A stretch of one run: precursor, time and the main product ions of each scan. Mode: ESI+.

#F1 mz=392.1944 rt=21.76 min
above 50% of base peak: 100.047
15-50%: 110.069,141.060,256.084
below 15%: 100.113,135.133,137.056,137.091,283.099,289.122

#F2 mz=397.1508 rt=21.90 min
above 50% of base peak: 123.110,136.063
15-50%: 150.923,184.872,192.081,208.109,213.130,248.828,330.229,384.739

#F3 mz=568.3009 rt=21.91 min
above 50% of base peak: 100.046,471.774
15-50%: 113.023,135.078,184.095,229.070,261.154,340.796
below 15%: 159.992,356.770

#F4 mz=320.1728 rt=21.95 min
above 50% of base peak: 100.050,184.894,198.928
15-50%: 101.052,118.919,129.049,146.100,152.906,160.910,202.904

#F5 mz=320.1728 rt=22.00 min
above 50% of base peak: 100.049
15-50%: 112.990,120.955
below 15%: 125.969,157.019,160.958,160.987,171.064,172.852,202.907

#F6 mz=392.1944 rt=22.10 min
above 50% of base peak: 100.045,214.018
15-50%: 101.052,136.056,146.068,151.036,172.859,222.871,226.920,282.853

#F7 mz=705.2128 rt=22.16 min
above 50% of base peak: 129.104
15-50%: 102.055,110.076,120.084,135.074,172.108,187.145,243.084,294.298,300.119

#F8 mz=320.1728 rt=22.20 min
above 50% of base peak: 100.050,125.062,202.911
15-50%: 122.985,133.064,142.965,198.940,204.094,256.833
below 15%: 124.956

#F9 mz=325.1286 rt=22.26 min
above 50% of base peak: 126.945,159.069,176.878,187.030,187.833
15-50%: 135.044,136.074,148.931,148.954,158.866

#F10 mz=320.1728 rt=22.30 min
above 50% of base peak: 100.050
15-50%: 110.978,114.877,130.916,188.920,202.909
below 15%: 107.044,115.968,135.822,140.961

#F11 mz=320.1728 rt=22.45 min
above 50% of base peak: 100.048
15-50%: 105.073,125.059,130.919,143.022,145.004,179.077,256.829
below 15%: 120.973,168.921

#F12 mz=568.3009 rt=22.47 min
above 50% of base peak: 100.050
15-50%: 101.057
below 15%: 125.060,140.077,222.910,235.186,299.176,350.804,356.823,442.373

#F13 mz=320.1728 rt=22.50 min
above 50% of base peak: 100.044
15-50%: 129.869,160.076,202.907
below 15%: 103.880,163.902,172.031,172.933,176.933,186.930

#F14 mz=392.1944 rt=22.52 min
above 50% of base peak: 100.048
15-50%: 162.133,212.855,223.894
below 15%: 111.037,119.048,119.065,226.839,232.897,240.108

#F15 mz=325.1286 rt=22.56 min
above 50% of base peak: 210.088
15-50%: 146.872,151.902,178.095,178.875,199.799,202.905,221.881,222.911,280.871

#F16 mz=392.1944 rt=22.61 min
above 50% of base peak: 100.048,140.066
15-50%: 128.042,134.067,136.058,177.129,214.066
below 15%: 101.047,105.068,320.833

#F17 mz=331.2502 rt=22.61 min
above 50% of base peak: 107.085,111.083,121.100
15-50%: 105.073,134.912,140.916,143.076,152.893,198.886,214.859

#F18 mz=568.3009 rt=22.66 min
above 50% of base peak: 100.047
15-50%: 167.132,222.077
below 15%: 100.994,167.176,279.052,289.108,295.162,482.510,529.986

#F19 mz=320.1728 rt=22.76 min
above 50% of base peak: 100.049,114.897
15-50%: 100.082,107.085,108.087,130.976,166.939,209.868,231.101
below 15%: 202.965

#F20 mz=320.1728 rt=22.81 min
above 50% of base peak: 100.048
15-50%: 120.946,150.893,158.914,160.101,175.099,202.907
below 15%: 101.060,161.049,220.917

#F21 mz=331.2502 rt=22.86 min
above 50% of base peak: 105.069,119.087
15-50%: 107.085,109.106,111.079,130.074,131.022,198.955
below 15%: 121.100,131.085

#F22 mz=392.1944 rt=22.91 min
above 50% of base peak: 100.049,101.055,279.061
15-50%: 109.102,117.071,145.103,172.022,172.115,202.916,260.097

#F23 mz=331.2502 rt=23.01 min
above 50% of base peak: 107.088,109.062,109.098,121.104,133.099,178.899
15-50%: 103.051,117.069,159.113,206.885

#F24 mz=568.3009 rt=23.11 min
above 50% of base peak: 100.049
15-50%: 141.015,163.120
below 15%: 136.076,171.057,267.121,291.147,471.817,503.674,507.276

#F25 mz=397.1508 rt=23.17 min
above 50% of base peak: 132.102,135.061,143.077,262.889,274.852
15-50%: 195.095,238.898,274.898,278.837,369.192

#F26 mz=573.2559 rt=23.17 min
above 50% of base peak: 343.138,573.256
15-50%: 193.033,355.142,501.233
below 15%: 229.131,250.128,365.195,366.955,472.182

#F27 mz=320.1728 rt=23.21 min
above 50% of base peak: 100.047
15-50%: 110.993,111.936,131.086,136.981
below 15%: 123.047,156.912,158.971,168.899,184.905

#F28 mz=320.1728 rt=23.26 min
above 50% of base peak: 100.050
15-50%: 114.999,171.122,198.935,202.906
below 15%: 100.102,101.018,140.946,154.888,267.041

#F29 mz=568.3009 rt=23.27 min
above 50% of base peak: 100.048
15-50%: 109.023,177.073,320.118
below 15%: 100.006,101.055,315.159,383.833,434.761,564.070

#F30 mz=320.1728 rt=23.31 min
above 50% of base peak: 100.047
15-50%: 162.097,173.903,174.928,199.026,202.910,232.122
below 15%: 101.049,146.981,180.090

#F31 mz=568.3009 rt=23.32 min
above 50% of base peak: 100.049
15-50%: 117.051,251.115
below 15%: 101.047,154.074,251.200,255.072,255.297,297.112,410.131

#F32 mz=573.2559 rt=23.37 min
above 50% of base peak: 573.258
15-50%: 343.139,501.241
below 15%: 132.074,207.098,326.129,393.008,445.318,502.244,529.238

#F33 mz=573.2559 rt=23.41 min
above 50% of base peak: 573.256
15-50%: 289.938,343.141,344.142,501.238
below 15%: 272.112,273.123,285.061,369.148,385.007

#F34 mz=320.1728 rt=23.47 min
above 50% of base peak: 100.048
15-50%: 107.054,122.944,192.087
below 15%: 158.962,172.864,174.907,181.922,230.950,289.186

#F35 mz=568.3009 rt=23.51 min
above 50% of base peak: 100.048
15-50%: 101.049
below 15%: 100.016,124.087,189.053,213.090,221.044,236.058,261.135,437.194

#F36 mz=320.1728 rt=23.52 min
above 50% of base peak: 100.048
15-50%: 122.097,162.904,172.950,174.951,180.945,196.957,202.908,263.123
below 15%: 152.906

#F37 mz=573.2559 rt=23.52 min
above 50% of base peak: 573.255
15-50%: 343.139,501.232
below 15%: 193.100,261.074,271.117,330.831,344.141,345.153,502.218

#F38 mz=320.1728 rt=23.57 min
above 50% of base peak: 100.048,186.833
15-50%: 101.056,120.072,128.867,130.954,184.893,207.035,220.915,274.834

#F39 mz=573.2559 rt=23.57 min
above 50% of base peak: 573.256
below 15%: 181.081,271.114,272.111,343.137,344.142,346.163,501.231,502.249,569.744

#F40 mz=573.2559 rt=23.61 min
above 50% of base peak: 573.255
15-50%: 343.138
below 15%: 181.047,271.117,344.141,345.142,365.858,501.239,502.256,529.218

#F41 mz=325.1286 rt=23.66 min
above 50% of base peak: 122.964
15-50%: 166.957,173.010,174.948,194.876,204.885,220.920,273.021
below 15%: 160.910,187.012

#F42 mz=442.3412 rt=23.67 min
above 50% of base peak: 204.958,298.919
15-50%: 108.998,127.958,136.063,138.982,205.016,309.832,325.876
below 15%: 325.925

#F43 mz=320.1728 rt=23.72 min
above 50% of base peak: 100.050,106.065,202.905
15-50%: 101.061,125.875,136.057,153.062,171.071,195.869,211.092

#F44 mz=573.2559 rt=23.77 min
above 50% of base peak: 573.258
15-50%: 343.139,501.233
below 15%: 225.068,269.089,271.109,325.129,344.137,385.144,502.239

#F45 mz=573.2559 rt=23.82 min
above 50% of base peak: 573.255
15-50%: 343.139,501.233
below 15%: 146.070,148.082,271.116,272.120,325.127,344.145,502.235

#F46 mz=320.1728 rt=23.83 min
above 50% of base peak: 100.049
15-50%: 112.965,122.954,143.028,155.044,159.120,184.884,220.904
below 15%: 140.958,148.966

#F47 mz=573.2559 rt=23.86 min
above 50% of base peak: 573.253
15-50%: 343.136,501.231
below 15%: 271.114,308.061,339.825,344.141,369.012,430.205,502.230

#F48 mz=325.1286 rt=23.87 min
above 50% of base peak: 202.906
15-50%: 104.987,119.086,133.096,214.866
below 15%: 132.895,135.045,180.857,188.943,285.085

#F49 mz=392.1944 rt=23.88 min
above 50% of base peak: 100.049
15-50%: 131.085,143.006,143.034,159.111,187.871,283.086
below 15%: 191.122,221.259,256.001

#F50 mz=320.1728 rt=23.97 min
above 50% of base peak: 100.048
15-50%: 101.049,107.043,173.893,197.865,202.909
below 15%: 153.073,184.892,185.075,252.043

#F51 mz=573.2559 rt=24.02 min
above 50% of base peak: 573.255
15-50%: 343.140,501.231
below 15%: 123.045,253.105,271.117,344.139,429.208,485.199,502.240

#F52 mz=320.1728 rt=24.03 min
above 50% of base peak: 100.050,140.961
15-50%: 118.085,164.929,180.918,198.924,202.902
below 15%: 134.853,185.058,292.181

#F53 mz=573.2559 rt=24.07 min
above 50% of base peak: 573.253
15-50%: 343.140
below 15%: 138.029,237.086,271.110,272.127,325.128,344.131,501.234,502.235

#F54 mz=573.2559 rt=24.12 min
above 50% of base peak: 573.258
15-50%: 343.137
below 15%: 182.031,271.113,325.126,344.142,485.204,501.234,502.239,503.247

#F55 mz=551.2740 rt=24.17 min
above 50% of base peak: 100.046
15-50%: 145.106,180.063,264.051
below 15%: 101.053,199.100,247.150,294.783,437.245,536.283

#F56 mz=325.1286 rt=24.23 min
above 50% of base peak: 202.910,241.021
15-50%: 100.929,136.927,140.964,176.872,194.884,220.883
below 15%: 177.067,201.093

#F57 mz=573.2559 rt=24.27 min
above 50% of base peak: 573.256
15-50%: 343.138,501.235
below 15%: 253.107,271.116,272.119,325.116,344.137,485.195,502.244

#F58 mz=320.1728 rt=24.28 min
above 50% of base peak: 100.048
15-50%: 123.075,125.060,160.972
below 15%: 101.042,101.861,116.969,153.899,176.157,203.910

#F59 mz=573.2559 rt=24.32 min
above 50% of base peak: 573.255
15-50%: 343.138,501.233
below 15%: 271.113,325.132,343.058,344.144,413.174,502.236,503.225

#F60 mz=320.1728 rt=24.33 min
above 50% of base peak: 100.048,101.049
15-50%: 104.012,120.080,144.938,148.975,234.828
below 15%: 110.098,118.090,178.081

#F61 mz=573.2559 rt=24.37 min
above 50% of base peak: 573.254
15-50%: 343.138,501.232
below 15%: 271.119,272.126,325.119,344.132,457.209,485.207,502.243

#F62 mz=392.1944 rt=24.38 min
above 50% of base peak: 100.047,136.063
15-50%: 107.085,181.096,286.751
below 15%: 220.892,260.921,260.945,314.327,336.033

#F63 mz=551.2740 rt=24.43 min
above 50% of base peak: 100.048,137.067,140.069,335.138,361.839
15-50%: 208.103,369.962,372.915,458.238
below 15%: 100.121

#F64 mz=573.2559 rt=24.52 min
above 50% of base peak: 573.256
15-50%: 343.139,501.233
below 15%: 253.100,271.114,341.153,344.141,345.147,485.200,502.237

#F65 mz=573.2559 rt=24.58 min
above 50% of base peak: 573.258
15-50%: 343.140
below 15%: 262.137,271.116,325.126,344.141,345.134,485.175,501.235,502.246

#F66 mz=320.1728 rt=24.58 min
above 50% of base peak: 100.048
15-50%: 184.896
below 15%: 107.092,118.046,125.063,133.981,152.898,165.046,186.920,202.906

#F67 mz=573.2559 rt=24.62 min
above 50% of base peak: 573.257
15-50%: 343.139,501.235
below 15%: 141.070,271.119,325.122,344.141,429.200,445.194,502.228

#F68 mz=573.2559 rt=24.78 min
above 50% of base peak: 573.257
15-50%: 343.137
below 15%: 145.098,253.102,271.124,344.139,413.168,485.188,501.238,502.230

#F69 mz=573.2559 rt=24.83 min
above 50% of base peak: 573.254
15-50%: 343.140
below 15%: 140.071,253.098,254.841,271.117,344.141,485.204,501.233,502.240

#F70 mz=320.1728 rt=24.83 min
above 50% of base peak: 100.047
15-50%: 125.057,131.045,194.112
below 15%: 100.094,109.072,117.034,117.055,125.094,158.860

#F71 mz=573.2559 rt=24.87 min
above 50% of base peak: 573.257
15-50%: 343.136
below 15%: 101.050,253.106,271.109,344.141,345.144,485.194,501.230,502.247

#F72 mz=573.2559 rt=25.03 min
above 50% of base peak: 573.256
15-50%: 343.137,501.232
below 15%: 182.083,253.102,271.110,344.146,485.205,502.231,503.240

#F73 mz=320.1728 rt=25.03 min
above 50% of base peak: 100.046,101.049,179.083
15-50%: 100.080,109.063,137.079,185.070,198.923,202.907,220.922

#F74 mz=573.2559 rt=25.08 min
above 50% of base peak: 573.255
15-50%: 343.139,501.236
below 15%: 193.088,241.097,271.119,323.029,344.148,378.108,502.231

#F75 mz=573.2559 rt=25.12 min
above 50% of base peak: 573.256
15-50%: 343.138
below 15%: 104.008,271.118,289.119,344.140,345.157,501.233,502.234,503.240

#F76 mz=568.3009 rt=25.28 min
above 50% of base peak: 100.048
15-50%: 101.050
below 15%: 143.071,240.130,278.835,460.781

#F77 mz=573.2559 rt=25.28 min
above 50% of base peak: 573.255
15-50%: 343.138
below 15%: 227.087,271.113,289.120,325.129,344.138,485.201,501.234,502.242

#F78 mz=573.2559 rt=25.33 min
above 50% of base peak: 573.256
15-50%: 343.139,501.230
below 15%: 252.091,344.140,345.143,466.724,485.211,502.236,517.233

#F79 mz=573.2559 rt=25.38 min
above 50% of base peak: 573.255
15-50%: 343.141
below 15%: 255.122,271.115,289.128,344.164,485.215,501.240,502.234,504.222

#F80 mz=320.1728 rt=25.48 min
above 50% of base peak: 127.052,171.059,202.910
15-50%: 125.061,147.117,149.096,149.989,218.080,271.180,274.904

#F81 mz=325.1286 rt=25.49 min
above 50% of base peak: 123.079,220.924
15-50%: 109.057,119.086,126.915,145.066,158.019,200.883,205.049,238.140

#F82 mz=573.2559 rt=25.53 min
above 50% of base peak: 573.253
15-50%: 343.142
below 15%: 141.072,156.034,271.116,344.139,455.075,485.195,501.243,502.230

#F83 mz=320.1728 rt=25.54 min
above 50% of base peak: 100.048
15-50%: 101.052,109.047,119.082,130.995,135.071,152.895,160.952,171.061,265.083

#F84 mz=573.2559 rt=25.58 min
above 50% of base peak: 573.256
15-50%: 343.138
below 15%: 126.083,271.116,325.121,344.153,485.205,501.231,502.230,503.253

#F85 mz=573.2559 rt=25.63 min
above 50% of base peak: 573.255
15-50%: 343.141,501.231
below 15%: 199.031,271.118,344.140,345.145,485.207,486.192,502.215

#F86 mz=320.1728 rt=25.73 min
above 50% of base peak: 100.046,125.062
15-50%: 105.942,119.091,136.079,142.952,144.918,198.931,215.095
below 15%: 101.054

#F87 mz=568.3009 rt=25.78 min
above 50% of base peak: 100.048
below 15%: 101.055,143.069

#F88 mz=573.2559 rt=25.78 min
above 50% of base peak: 573.253
15-50%: 343.137
below 15%: 253.105,255.083,271.112,325.123,344.143,501.228,502.229,503.241

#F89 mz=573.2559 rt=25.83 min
above 50% of base peak: 573.255
15-50%: 343.139
below 15%: 253.104,289.123,325.133,344.139,345.139,485.195,501.241,502.248

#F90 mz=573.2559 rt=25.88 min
above 50% of base peak: 573.255
15-50%: 343.139
below 15%: 103.048,271.119,272.115,344.143,485.210,501.233,502.226,529.218

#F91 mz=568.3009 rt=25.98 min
above 50% of base peak: 100.049
15-50%: 349.419
below 15%: 101.055,119.006,141.018,143.066,304.091

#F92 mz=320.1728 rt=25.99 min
above 50% of base peak: 100.045,202.909
15-50%: 113.115,120.970,210.874,220.915
below 15%: 101.061,150.835,230.920,242.892

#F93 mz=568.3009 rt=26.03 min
above 50% of base peak: 100.048
15-50%: 101.052
below 15%: 117.056,129.046,143.074

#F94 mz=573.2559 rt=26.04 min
above 50% of base peak: 573.254
15-50%: 343.141,344.141,501.237
below 15%: 253.099,271.116,357.120,410.769,449.131,502.230

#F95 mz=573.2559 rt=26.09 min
above 50% of base peak: 573.255
15-50%: 343.137
below 15%: 224.062,253.105,256.126,271.118,327.865,344.142,501.232,502.234

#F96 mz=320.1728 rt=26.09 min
above 50% of base peak: 100.046,125.059,202.911
15-50%: 101.055,147.861,182.019,202.118,205.063,220.921,303.728

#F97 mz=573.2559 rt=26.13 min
above 50% of base peak: 573.258
15-50%: 343.138
below 15%: 123.006,138.037,271.117,325.121,326.134,345.141,501.232,502.246

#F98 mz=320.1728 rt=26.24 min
above 50% of base peak: 100.046,101.059,182.930
15-50%: 125.062,136.122,136.932,148.966,162.904,171.078,188.116

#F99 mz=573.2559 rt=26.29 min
above 50% of base peak: 573.251
15-50%: 343.134,501.230
below 15%: 165.056,196.069,341.110,344.142,354.809,486.206,502.242

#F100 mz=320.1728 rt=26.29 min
above 50% of base peak: 100.049,133.056,202.908
15-50%: 120.057,125.059,130.906,158.068,160.908,161.004,183.038

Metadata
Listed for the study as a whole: mouse, rat, dog, Homo sapiens
Mass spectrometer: 6530 QTOF
Sample: time: 4 hours; material: liver microsomes
Project: sildenafil 5 species in vitro 4 hours data.
Accession: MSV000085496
